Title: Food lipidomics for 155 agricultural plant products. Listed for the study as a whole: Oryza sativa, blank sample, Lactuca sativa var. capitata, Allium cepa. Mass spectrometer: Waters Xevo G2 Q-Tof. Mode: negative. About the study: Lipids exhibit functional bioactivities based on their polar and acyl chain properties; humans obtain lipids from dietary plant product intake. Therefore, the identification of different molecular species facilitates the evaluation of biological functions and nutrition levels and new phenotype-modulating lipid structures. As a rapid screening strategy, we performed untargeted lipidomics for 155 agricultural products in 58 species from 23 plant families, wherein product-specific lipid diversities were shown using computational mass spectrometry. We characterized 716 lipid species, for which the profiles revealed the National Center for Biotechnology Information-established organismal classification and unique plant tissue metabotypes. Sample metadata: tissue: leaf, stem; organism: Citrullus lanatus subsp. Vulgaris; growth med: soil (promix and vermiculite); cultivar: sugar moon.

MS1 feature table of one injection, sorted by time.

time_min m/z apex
5.96 134.037 3.3e2
5.97 195.810 5.2e2
5.97 913.684 2.7e2
5.97 1125.716 2.0e2
5.98 671.463 6.1e2
5.98 842.590 5.5e2
5.98 876.646 5.3e2
5.98 134.897 4.9e2
5.98 897.684 4.8e2
5.98 693.451 4.5e2
5.98 779.600 3.9e2
5.99 219.847 2.6e2
5.99 691.444 5.8e2
5.99 1090.741 5.7e2
5.99 521.499 2.7e2
5.99 136.050 2.4e2
5.99 144.926 2.1e2
5.99 917.693 1.9e2
6.00 257.815 2.0e2
6.00 766.635 2.0e2
6.00 1100.753 5.2e2
6.00 144.882 3.7e2
6.00 322.716 3.2e2
6.00 1116.726 2.5e2
6.00 180.862 2.1e2
6.00 924.701 2.0e2
6.01 109.043 7.2e2
6.01 1044.696 4.2e2
6.01 979.754 2.7e2
6.01 670.447 2.6e2
6.01 845.654 5.8e2
6.01 587.509 4.9e2
6.01 889.640 3.5e2
6.01 902.674 2.8e2
6.01 868.628 2.8e2
6.01 148.057 2.9e2
6.01 871.623 2.8e2
6.01 876.634 2.6e2
6.02 1087.747 4.5e2
6.02 923.683 3.6e2
